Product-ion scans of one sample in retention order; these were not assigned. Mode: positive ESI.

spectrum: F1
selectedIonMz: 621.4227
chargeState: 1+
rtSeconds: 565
mz: [57.071, 74.097, 79.998, 147.186, 164.042, 183.162, 185.160, 220.933, 303.335, 621.431]
ab: [33, 999, 22, 66, 22, 463, 85, 21, 35, 50]

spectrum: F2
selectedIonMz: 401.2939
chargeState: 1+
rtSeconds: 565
mz: [57.070, 74.097, 80.948, 114.091, 147.186, 183.163, 218.031, 218.057, 303.341, 343.131]
ab: [28, 999, 43, 31, 29, 106, 44, 98, 28, 137]

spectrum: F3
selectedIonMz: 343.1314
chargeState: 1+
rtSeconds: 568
mz: [69.071, 95.017, 95.086, 107.086, 114.091, 209.133, 237.165, 297.185, 297.220, 343.131]
ab: [82, 117, 73, 73, 68, 78, 68, 78, 76, 999]

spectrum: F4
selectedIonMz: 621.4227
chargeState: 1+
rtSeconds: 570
mz: [54.927, 74.097, 80.024, 102.956, 134.157, 147.186, 183.162, 185.160, 241.263, 303.324]
ab: [24, 999, 27, 26, 24, 88, 420, 125, 25, 32]

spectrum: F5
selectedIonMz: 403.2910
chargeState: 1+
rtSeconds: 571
mz: [74.097, 82.945, 119.086, 183.162, 185.159, 222.171, 284.267, 343.131, 375.168, 398.184]
ab: [999, 33, 37, 65, 45, 60, 32, 70, 160, 110]

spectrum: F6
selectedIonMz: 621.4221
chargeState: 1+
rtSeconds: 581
mz: [74.097, 103.082, 147.186, 183.162, 185.160, 188.243, 303.311, 303.346, 621.419]
ab: [999, 22, 68, 454, 130, 24, 44, 33, 260]

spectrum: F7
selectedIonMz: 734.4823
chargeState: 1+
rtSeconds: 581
mz: [57.071, 74.097, 147.185, 183.162, 185.159, 217.201, 250.801, 255.907, 303.335, 451.884]
ab: [56, 999, 133, 447, 381, 328, 59, 56, 83, 60]

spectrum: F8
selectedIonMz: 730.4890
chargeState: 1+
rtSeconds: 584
mz: [74.097, 107.867, 116.900, 147.186, 183.163, 185.159, 219.055, 240.181, 605.424, 650.450]
ab: [999, 25, 28, 115, 753, 131, 98, 27, 30, 42]

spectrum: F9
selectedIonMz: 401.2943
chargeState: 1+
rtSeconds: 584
mz: [57.071, 74.097, 80.948, 100.852, 119.086, 121.101, 147.186, 183.163, 303.339, 343.131]
ab: [37, 999, 67, 25, 34, 27, 48, 116, 39, 278]

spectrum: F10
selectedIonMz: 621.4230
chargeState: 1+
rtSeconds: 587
mz: [57.071, 74.097, 147.186, 183.162, 185.160, 221.228, 221.250, 234.062, 292.080, 424.439]
ab: [28, 999, 94, 435, 149, 28, 39, 21, 23, 20]

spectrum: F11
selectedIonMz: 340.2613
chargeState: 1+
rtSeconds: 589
mz: [57.071, 74.097, 90.922, 98.985, 108.114, 219.065, 297.900, 303.319]
ab: [112, 999, 28, 470, 27, 117, 27, 43]

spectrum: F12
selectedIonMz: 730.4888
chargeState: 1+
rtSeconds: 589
mz: [61.995, 74.097, 147.186, 183.162, 185.159, 292.225, 303.333, 334.953, 605.418, 650.461]
ab: [27, 999, 96, 662, 136, 40, 26, 28, 26, 39]

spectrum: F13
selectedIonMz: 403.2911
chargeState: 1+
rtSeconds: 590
mz: [57.070, 71.906, 74.097, 133.101, 147.187, 183.163, 185.160, 343.130, 375.168, 398.186]
ab: [46, 29, 999, 35, 35, 70, 35, 144, 228, 62]

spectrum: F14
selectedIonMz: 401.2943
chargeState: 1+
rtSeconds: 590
mz: [57.071, 74.097, 80.949, 114.092, 119.086, 121.101, 147.185, 183.162, 343.132, 401.289]
ab: [41, 999, 149, 27, 34, 33, 42, 152, 516, 367]

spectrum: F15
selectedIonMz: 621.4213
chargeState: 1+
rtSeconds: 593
mz: [74.097, 75.100, 97.868, 147.186, 183.162, 185.159, 217.034, 217.059, 303.329, 621.419]
ab: [999, 28, 24, 97, 462, 103, 60, 84, 53, 390]

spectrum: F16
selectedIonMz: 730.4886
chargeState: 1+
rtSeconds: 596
mz: [57.071, 74.097, 147.185, 183.162, 185.159, 237.112, 292.229, 303.344, 605.420, 650.448]
ab: [39, 999, 114, 741, 133, 36, 74, 37, 38, 64]

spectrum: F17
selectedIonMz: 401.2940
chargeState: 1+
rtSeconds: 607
mz: [57.071, 74.097, 80.948, 133.101, 147.186, 158.082, 183.162, 219.810, 343.088, 343.132]
ab: [41, 999, 144, 28, 44, 31, 126, 69, 40, 420]

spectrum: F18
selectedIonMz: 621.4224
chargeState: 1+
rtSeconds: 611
mz: [74.097, 147.186, 183.163, 185.160, 225.915, 246.731, 406.489]
ab: [999, 85, 457, 137, 19, 22, 21]

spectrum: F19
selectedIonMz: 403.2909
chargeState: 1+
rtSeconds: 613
mz: [57.071, 74.097, 105.034, 133.101, 147.185, 183.163, 218.012, 243.936, 303.331, 343.132]
ab: [47, 999, 35, 43, 35, 54, 153, 34, 64, 119]

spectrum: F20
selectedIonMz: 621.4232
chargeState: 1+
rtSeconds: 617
mz: [74.097, 95.085, 100.865, 147.186, 183.163, 185.159, 278.761, 303.337]
ab: [999, 21, 20, 103, 484, 127, 23, 46]

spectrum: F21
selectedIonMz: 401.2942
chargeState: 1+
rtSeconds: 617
mz: [57.071, 74.097, 80.898, 80.949, 81.070, 112.870, 147.186, 183.163, 201.128, 343.131]
ab: [24, 999, 22, 59, 25, 23, 39, 153, 24, 198]

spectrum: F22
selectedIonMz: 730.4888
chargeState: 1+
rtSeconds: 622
mz: [74.097, 147.186, 183.162, 185.159, 216.870, 216.896, 292.229, 303.336, 403.292, 650.446]
ab: [999, 95, 682, 129, 99, 45, 28, 50, 26, 26]

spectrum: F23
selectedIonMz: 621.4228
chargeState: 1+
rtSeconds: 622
mz: [57.071, 74.097, 75.101, 89.888, 147.185, 183.162, 185.160, 303.330, 445.311, 621.420]
ab: [18, 999, 23, 15, 104, 518, 124, 21, 16, 63]

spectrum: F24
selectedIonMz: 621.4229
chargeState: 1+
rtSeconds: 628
mz: [57.071, 74.097, 147.186, 157.166, 183.162, 185.159, 303.319, 445.820, 561.394, 621.422]
ab: [16, 999, 92, 20, 494, 129, 25, 15, 16, 80]

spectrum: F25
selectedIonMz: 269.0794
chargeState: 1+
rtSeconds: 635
mz: [57.071, 69.071, 81.070, 83.086, 93.070, 95.086, 97.102, 142.939, 201.128, 269.080]
ab: [25, 40, 33, 30, 26, 46, 28, 999, 26, 399]

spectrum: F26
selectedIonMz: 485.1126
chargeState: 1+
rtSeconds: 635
mz: [53.900, 74.097, 80.948, 204.885, 217.901, 303.318, 485.112]
ab: [50, 124, 57, 34, 165, 47, 999]

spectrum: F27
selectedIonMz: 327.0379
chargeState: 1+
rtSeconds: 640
mz: [57.071, 77.006, 80.948, 82.945, 89.060, 95.016, 142.939, 269.079, 303.316, 310.106]
ab: [19, 45, 999, 19, 49, 106, 380, 811, 20, 29]

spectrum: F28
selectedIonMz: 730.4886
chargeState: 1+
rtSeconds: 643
mz: [59.050, 74.097, 147.186, 183.163, 185.159, 248.139, 292.229, 294.225, 605.420, 650.449]
ab: [27, 999, 126, 803, 170, 23, 33, 23, 25, 28]

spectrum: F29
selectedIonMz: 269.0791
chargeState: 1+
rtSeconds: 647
mz: [56.974, 81.071, 118.833, 142.939, 156.020, 171.117, 269.079]
ab: [30, 35, 28, 999, 33, 55, 533]

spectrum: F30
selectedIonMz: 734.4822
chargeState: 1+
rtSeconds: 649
mz: [57.071, 74.097, 75.100, 121.973, 147.185, 183.163, 184.165, 185.159, 294.226, 303.315]
ab: [24, 999, 35, 18, 127, 406, 28, 378, 34, 17]

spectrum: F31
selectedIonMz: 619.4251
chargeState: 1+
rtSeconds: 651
mz: [57.071, 74.097, 147.186, 183.162, 217.031, 217.057, 303.341]
ab: [12, 999, 104, 738, 30, 11, 11]

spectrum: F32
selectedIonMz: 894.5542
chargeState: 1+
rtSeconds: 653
mz: [74.097, 147.186, 183.162, 185.159, 218.151, 292.228, 294.227, 401.294, 403.291, 405.289]
ab: [921, 147, 999, 339, 49, 65, 55, 161, 205, 40]

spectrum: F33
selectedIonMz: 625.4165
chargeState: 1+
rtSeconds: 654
mz: [57.071, 74.097, 75.100, 96.102, 147.186, 171.014, 183.163, 184.166, 185.159, 303.313]
ab: [20, 999, 33, 13, 82, 25, 209, 16, 353, 19]

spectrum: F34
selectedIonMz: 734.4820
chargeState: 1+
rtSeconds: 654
mz: [74.097, 75.100, 114.091, 147.186, 183.162, 184.166, 185.159, 217.014, 294.226, 405.287]
ab: [999, 27, 17, 127, 485, 29, 437, 55, 31, 19]

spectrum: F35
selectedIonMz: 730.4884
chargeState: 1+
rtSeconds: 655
mz: [57.071, 74.097, 147.186, 183.162, 184.166, 185.159, 292.228, 294.224, 401.293, 403.290]
ab: [11, 999, 123, 881, 14, 165, 50, 19, 24, 25]

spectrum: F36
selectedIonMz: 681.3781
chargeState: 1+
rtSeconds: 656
mz: [74.097, 96.079, 132.055, 134.052, 183.162, 185.160, 205.145, 241.121, 243.118, 352.185]
ab: [999, 65, 612, 277, 173, 76, 117, 73, 66, 80]

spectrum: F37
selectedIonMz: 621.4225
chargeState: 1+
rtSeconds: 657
mz: [57.071, 74.097, 147.186, 183.162, 185.159, 194.117]
ab: [12, 999, 95, 493, 119, 14]

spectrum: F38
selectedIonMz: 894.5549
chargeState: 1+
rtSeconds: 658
mz: [74.097, 147.186, 183.162, 185.159, 218.262, 292.228, 294.226, 401.293, 403.291, 405.288]
ab: [896, 148, 999, 320, 66, 48, 49, 151, 204, 54]

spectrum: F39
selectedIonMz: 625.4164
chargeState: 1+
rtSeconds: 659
mz: [57.071, 74.097, 75.100, 76.948, 147.186, 183.162, 185.159, 190.974, 303.335]
ab: [17, 999, 43, 15, 101, 293, 408, 16, 29]

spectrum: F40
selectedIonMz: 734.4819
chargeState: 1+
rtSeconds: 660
mz: [57.071, 74.097, 75.101, 147.186, 183.162, 184.166, 185.159, 292.229, 294.225, 403.290]
ab: [19, 999, 25, 135, 543, 32, 522, 20, 34, 20]

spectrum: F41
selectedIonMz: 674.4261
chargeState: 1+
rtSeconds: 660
mz: [57.071, 74.097, 97.054, 147.186, 183.162, 185.160, 217.010, 292.228, 303.313, 303.348]
ab: [38, 999, 31, 135, 771, 144, 169, 54, 47, 39]

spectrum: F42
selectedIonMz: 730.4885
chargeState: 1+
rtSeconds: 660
mz: [57.071, 74.097, 147.186, 183.162, 185.159, 292.228, 294.224, 401.294, 403.292]
ab: [18, 999, 131, 884, 169, 53, 27, 19, 28]

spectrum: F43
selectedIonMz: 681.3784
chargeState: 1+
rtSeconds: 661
mz: [74.097, 75.100, 132.055, 134.052, 183.163, 185.159, 205.144, 217.829, 243.118, 352.185]
ab: [999, 53, 377, 180, 89, 45, 46, 81, 57, 41]

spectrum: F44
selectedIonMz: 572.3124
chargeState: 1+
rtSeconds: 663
mz: [74.097, 96.079, 132.055, 134.052, 183.162, 185.159, 205.145, 218.986, 303.345, 368.048]
ab: [999, 140, 700, 514, 104, 76, 70, 143, 47, 109]

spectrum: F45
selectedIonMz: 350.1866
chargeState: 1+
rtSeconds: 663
mz: [57.071, 67.055, 74.097, 96.079, 132.055, 149.845]
ab: [35, 43, 999, 152, 680, 33]

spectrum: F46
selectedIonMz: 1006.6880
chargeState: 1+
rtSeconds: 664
mz: [74.097, 183.163, 185.160, 386.273, 403.292, 459.361, 561.483, 572.378, 765.651, 846.020]
ab: [999, 67, 22, 101, 25, 184, 19, 19, 17, 17]

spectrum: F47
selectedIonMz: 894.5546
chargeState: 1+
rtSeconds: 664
mz: [74.097, 147.186, 183.162, 185.159, 217.003, 292.230, 294.226, 401.294, 403.290, 405.287]
ab: [960, 157, 999, 347, 89, 84, 55, 154, 228, 47]

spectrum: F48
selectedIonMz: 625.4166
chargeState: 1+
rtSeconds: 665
mz: [57.071, 74.097, 75.100, 147.186, 171.014, 183.163, 184.166, 185.159, 186.162, 217.104]
ab: [20, 999, 25, 95, 29, 268, 16, 373, 14, 84]

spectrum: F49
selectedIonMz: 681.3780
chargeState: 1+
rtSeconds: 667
mz: [74.097, 75.100, 96.079, 132.055, 134.052, 183.162, 185.159, 205.144, 218.867, 352.184]
ab: [999, 55, 36, 283, 140, 60, 38, 46, 52, 37]

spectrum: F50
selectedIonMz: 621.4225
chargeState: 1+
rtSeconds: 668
mz: [74.097, 147.186, 183.162, 185.159, 217.044]
ab: [999, 97, 506, 122, 19]

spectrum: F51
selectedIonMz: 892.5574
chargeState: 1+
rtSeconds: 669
mz: [74.097, 143.188, 147.186, 183.162, 185.159, 292.229, 294.805, 371.801, 401.294, 403.291]
ab: [764, 21, 143, 999, 140, 74, 22, 22, 210, 144]

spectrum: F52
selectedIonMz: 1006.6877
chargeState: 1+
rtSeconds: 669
mz: [71.981, 74.097, 183.162, 191.877, 254.140, 254.173, 386.272, 417.454, 459.361, 947.644]
ab: [15, 999, 40, 16, 15, 18, 116, 16, 215, 17]

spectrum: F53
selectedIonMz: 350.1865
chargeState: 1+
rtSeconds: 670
mz: [74.097, 85.113, 96.079, 132.055, 218.000, 218.026, 303.321]
ab: [999, 41, 118, 505, 143, 66, 61]

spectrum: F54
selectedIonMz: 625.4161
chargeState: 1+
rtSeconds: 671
mz: [74.097, 75.100, 147.186, 171.015, 183.162, 184.166, 185.159, 241.120, 303.314, 303.348]
ab: [999, 32, 71, 26, 253, 17, 385, 21, 32, 24]

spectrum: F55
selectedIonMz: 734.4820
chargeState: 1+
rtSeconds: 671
mz: [57.071, 74.097, 75.100, 142.159, 147.186, 183.162, 184.166, 185.159, 294.226, 303.332]
ab: [24, 999, 26, 39, 119, 460, 26, 425, 35, 26]

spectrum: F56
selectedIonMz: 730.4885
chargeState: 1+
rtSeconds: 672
mz: [57.071, 74.097, 147.186, 183.162, 184.166, 185.159, 292.229, 294.225, 401.291, 403.292]
ab: [12, 999, 120, 868, 10, 172, 48, 23, 22, 23]

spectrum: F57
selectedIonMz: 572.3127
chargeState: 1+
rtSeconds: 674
mz: [74.097, 75.100, 96.078, 132.055, 134.052, 137.893, 183.163, 185.159, 205.144, 284.235]
ab: [999, 46, 61, 687, 424, 48, 95, 54, 54, 46]

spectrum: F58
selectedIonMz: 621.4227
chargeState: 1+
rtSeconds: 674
mz: [57.071, 74.097, 147.186, 183.162, 185.159, 218.266]
ab: [14, 999, 96, 518, 125, 18]

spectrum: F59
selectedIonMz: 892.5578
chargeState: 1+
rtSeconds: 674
mz: [74.097, 75.100, 113.888, 147.185, 183.162, 185.159, 292.227, 401.295, 403.291]
ab: [828, 33, 23, 133, 999, 111, 97, 247, 176]

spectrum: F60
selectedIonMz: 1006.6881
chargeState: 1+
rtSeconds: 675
mz: [74.097, 75.100, 128.901, 183.163, 185.158, 204.797, 303.310, 386.273, 392.142, 459.363]
ab: [999, 18, 15, 27, 23, 15, 15, 140, 19, 229]

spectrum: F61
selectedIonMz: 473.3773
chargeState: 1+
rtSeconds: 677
mz: [57.071, 74.097, 80.949, 357.147]
ab: [77, 999, 113, 171]

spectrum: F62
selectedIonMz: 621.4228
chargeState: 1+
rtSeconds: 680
mz: [57.071, 74.097, 75.101, 147.186, 183.162, 185.159, 218.253, 218.278, 303.328, 621.414]
ab: [22, 999, 12, 89, 515, 142, 23, 24, 17, 14]

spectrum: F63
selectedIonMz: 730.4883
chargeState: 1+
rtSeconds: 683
mz: [74.097, 147.186, 183.162, 185.159, 216.967, 261.744, 292.228, 303.327, 328.894, 596.983]
ab: [999, 93, 976, 201, 247, 36, 59, 76, 38, 41]

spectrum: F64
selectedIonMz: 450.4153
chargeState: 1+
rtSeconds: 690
mz: [57.071, 59.918, 74.097, 80.949, 83.087, 109.101, 149.850, 154.123, 186.149, 265.725]
ab: [104, 36, 999, 41, 37, 45, 41, 266, 376, 42]

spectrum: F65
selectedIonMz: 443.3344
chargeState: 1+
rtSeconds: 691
mz: [74.097, 171.015, 185.030, 254.721, 300.032, 443.336]
ab: [106, 50, 87, 42, 37, 999]

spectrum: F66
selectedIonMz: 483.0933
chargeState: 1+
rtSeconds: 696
mz: [80.948, 89.060, 104.107, 294.056, 303.328, 357.147, 371.750]
ab: [180, 72, 47, 55, 162, 999, 44]

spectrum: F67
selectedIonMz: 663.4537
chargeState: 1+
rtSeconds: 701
mz: [55.028, 57.071, 327.079, 383.141, 439.135, 439.203, 495.266, 551.329, 607.391, 663.463]
ab: [36, 286, 464, 518, 40, 704, 999, 382, 68, 112]

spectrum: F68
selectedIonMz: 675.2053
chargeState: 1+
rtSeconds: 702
mz: [60.011, 60.015, 75.021, 303.328, 525.091, 540.036, 540.113, 553.122, 572.103, 675.205]
ab: [28, 18, 42, 21, 18, 12, 716, 27, 133, 999]

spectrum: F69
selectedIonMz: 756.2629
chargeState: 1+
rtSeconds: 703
mz: [60.993, 74.097, 122.022, 149.171, 357.146, 491.359, 553.121, 565.107, 756.262]
ab: [33, 66, 34, 36, 68, 42, 999, 126, 562]

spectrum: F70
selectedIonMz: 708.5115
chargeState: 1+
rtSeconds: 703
mz: [57.071, 303.319, 327.078, 357.146, 383.141, 439.204, 495.266, 551.328, 607.390, 663.452]
ab: [169, 70, 204, 66, 441, 627, 999, 548, 267, 57]

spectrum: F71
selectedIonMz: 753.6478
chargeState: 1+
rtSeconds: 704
mz: [74.097, 79.108, 80.948, 175.085, 218.947, 238.859, 472.378, 601.836, 685.439, 753.648]
ab: [92, 65, 73, 58, 55, 56, 418, 61, 388, 999]

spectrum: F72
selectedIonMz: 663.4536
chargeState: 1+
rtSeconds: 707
mz: [55.028, 57.071, 74.097, 251.047, 327.078, 383.141, 439.203, 495.266, 551.329, 607.393]
ab: [49, 242, 44, 30, 396, 463, 609, 999, 373, 83]

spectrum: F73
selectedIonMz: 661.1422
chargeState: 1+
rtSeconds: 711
mz: [74.097, 81.968, 218.041, 303.336, 357.147, 413.478, 649.307, 661.140]
ab: [87, 52, 264, 77, 109, 56, 76, 999]

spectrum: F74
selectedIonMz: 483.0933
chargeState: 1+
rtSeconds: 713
mz: [64.934, 80.948, 90.977, 217.767, 357.147, 398.173, 424.052]
ab: [34, 186, 46, 174, 999, 43, 38]

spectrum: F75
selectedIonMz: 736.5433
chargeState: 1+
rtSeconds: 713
mz: [57.071, 74.097, 303.320, 327.080, 357.146, 383.138, 439.204, 495.266, 551.328, 607.386]
ab: [111, 999, 30, 20, 66, 34, 80, 111, 64, 61]

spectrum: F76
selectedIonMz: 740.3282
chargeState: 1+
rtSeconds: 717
mz: [57.071, 74.097, 304.903, 337.748, 432.252, 456.377, 458.385]
ab: [181, 999, 45, 46, 44, 45, 64]

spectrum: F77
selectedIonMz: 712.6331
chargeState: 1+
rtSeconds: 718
mz: [50.933, 74.097, 129.988, 191.804, 431.361, 457.377, 515.771, 712.633]
ab: [17, 33, 22, 19, 306, 323, 20, 999]

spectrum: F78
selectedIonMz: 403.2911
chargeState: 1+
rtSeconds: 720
mz: [74.097, 80.948, 82.945, 90.977, 114.151, 183.162, 226.914, 251.764, 327.128]
ab: [999, 157, 115, 46, 37, 58, 39, 38, 38]

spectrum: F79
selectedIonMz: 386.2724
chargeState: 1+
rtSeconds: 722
mz: [57.071, 74.097, 219.124, 303.328]
ab: [153, 999, 130, 38]

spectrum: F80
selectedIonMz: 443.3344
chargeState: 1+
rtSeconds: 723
mz: [55.997, 80.948, 92.059, 148.966, 156.880, 185.029, 217.277, 285.712, 303.323, 443.335]
ab: [31, 47, 38, 38, 31, 115, 217, 31, 53, 999]

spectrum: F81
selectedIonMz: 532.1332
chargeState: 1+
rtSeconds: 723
mz: [52.027, 62.982, 74.097, 80.948, 93.057, 129.987, 156.979, 357.147, 398.174]
ab: [35, 60, 165, 46, 45, 47, 40, 999, 55]

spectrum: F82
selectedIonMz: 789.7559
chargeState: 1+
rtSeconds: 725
mz: [56.050, 69.071, 74.097, 95.086, 109.101, 137.096, 154.123, 171.149, 418.368, 435.394]
ab: [31, 22, 42, 14, 62, 21, 999, 915, 42, 143]

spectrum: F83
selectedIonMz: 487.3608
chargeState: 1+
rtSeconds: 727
mz: [74.097, 116.056, 186.160, 218.770, 218.796, 270.013, 487.360]
ab: [116, 40, 36, 64, 133, 35, 999]

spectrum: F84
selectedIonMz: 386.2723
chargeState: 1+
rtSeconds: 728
mz: [57.071, 74.097, 145.906, 217.278]
ab: [151, 999, 38, 272]

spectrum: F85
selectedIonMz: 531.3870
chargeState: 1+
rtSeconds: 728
mz: [55.936, 64.978, 76.029, 80.948, 357.147, 531.387]
ab: [43, 38, 35, 139, 410, 999]

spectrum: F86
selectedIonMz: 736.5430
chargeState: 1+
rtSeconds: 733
mz: [57.071, 74.097, 80.949, 82.945, 214.076, 224.754, 357.146, 358.152, 495.262]
ab: [110, 999, 65, 55, 63, 80, 419, 63, 84]

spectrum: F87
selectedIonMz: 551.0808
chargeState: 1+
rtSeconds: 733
mz: [74.097, 80.948, 84.960, 90.977, 124.076, 295.054, 303.347, 357.147, 415.107, 425.138]
ab: [52, 117, 40, 43, 49, 51, 83, 999, 63, 59]

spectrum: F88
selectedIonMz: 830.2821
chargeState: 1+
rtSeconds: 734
mz: [74.097, 74.912, 130.980, 145.190, 178.220, 303.314, 454.066, 627.141, 639.125, 830.283]
ab: [111, 50, 54, 53, 54, 96, 49, 999, 191, 688]

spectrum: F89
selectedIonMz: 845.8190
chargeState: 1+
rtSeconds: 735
mz: [74.097, 75.101, 95.086, 210.185, 227.212, 408.260, 474.432, 491.457, 719.869, 825.298]
ab: [502, 38, 24, 999, 251, 13, 71, 104, 13, 14]

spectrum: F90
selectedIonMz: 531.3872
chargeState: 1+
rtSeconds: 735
mz: [55.991, 59.042, 80.949, 303.342, 334.049, 357.148, 531.388]
ab: [43, 49, 123, 76, 51, 316, 999]

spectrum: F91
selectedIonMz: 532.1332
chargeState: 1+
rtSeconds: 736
mz: [62.982, 74.097, 129.987, 151.943, 214.095, 223.008, 357.147, 357.197, 357.258]
ab: [51, 201, 96, 46, 56, 50, 999, 55, 57]

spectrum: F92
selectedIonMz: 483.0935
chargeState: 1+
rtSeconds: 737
mz: [80.949, 90.977, 303.330, 357.147, 357.185, 357.198, 398.173]
ab: [170, 36, 54, 999, 15, 34, 66]

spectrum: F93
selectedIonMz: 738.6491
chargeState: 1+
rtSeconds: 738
mz: [74.097, 82.070, 103.016, 151.018, 455.354, 457.377, 610.717, 738.650]
ab: [149, 57, 47, 46, 49, 459, 47, 999]

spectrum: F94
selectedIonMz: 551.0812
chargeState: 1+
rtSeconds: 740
mz: [80.948, 82.946, 90.977, 143.929, 167.148, 219.868, 357.100, 357.147, 363.940]
ab: [127, 66, 46, 40, 38, 115, 79, 999, 38]

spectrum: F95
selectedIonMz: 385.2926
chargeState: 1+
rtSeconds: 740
mz: [67.950, 74.097, 78.090, 125.075, 301.984, 311.350, 373.958, 385.294]
ab: [54, 65, 61, 53, 58, 49, 56, 999]

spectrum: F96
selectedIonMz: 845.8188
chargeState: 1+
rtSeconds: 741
mz: [74.097, 75.101, 209.202, 210.185, 227.212, 227.868, 296.918, 474.432, 491.457, 840.831]
ab: [721, 43, 33, 999, 232, 29, 30, 38, 65, 29]

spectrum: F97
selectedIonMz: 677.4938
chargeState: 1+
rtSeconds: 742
mz: [74.097, 80.948, 107.975, 117.923, 141.915, 151.914, 303.312, 323.227, 357.147, 409.174]
ab: [999, 27, 25, 29, 27, 27, 43, 27, 134, 30]

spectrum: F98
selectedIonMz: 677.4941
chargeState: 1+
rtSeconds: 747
mz: [57.071, 74.097, 216.813, 226.772, 303.311, 303.344, 309.382, 357.149, 409.174, 428.444]
ab: [49, 999, 210, 35, 38, 52, 37, 167, 38, 38]

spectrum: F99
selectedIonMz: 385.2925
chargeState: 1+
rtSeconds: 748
mz: [62.982, 70.884, 74.097, 385.293]
ab: [61, 44, 59, 999]

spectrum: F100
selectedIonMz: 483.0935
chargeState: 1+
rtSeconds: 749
mz: [80.948, 90.977, 198.964, 208.957, 217.151, 217.177, 303.320, 357.147, 398.177, 442.941]
ab: [155, 91, 74, 48, 195, 96, 61, 999, 62, 40]

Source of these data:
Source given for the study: environmental samples
Acquired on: Q Exactive HF
Preparation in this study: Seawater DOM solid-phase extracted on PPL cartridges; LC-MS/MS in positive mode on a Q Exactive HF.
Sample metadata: extract: PPL solid-phase extraction; setting: ocean cast 12; method: LC-MS/MS positive mode, Q Exactive HF; material: seawater dissolved organic matter
Study: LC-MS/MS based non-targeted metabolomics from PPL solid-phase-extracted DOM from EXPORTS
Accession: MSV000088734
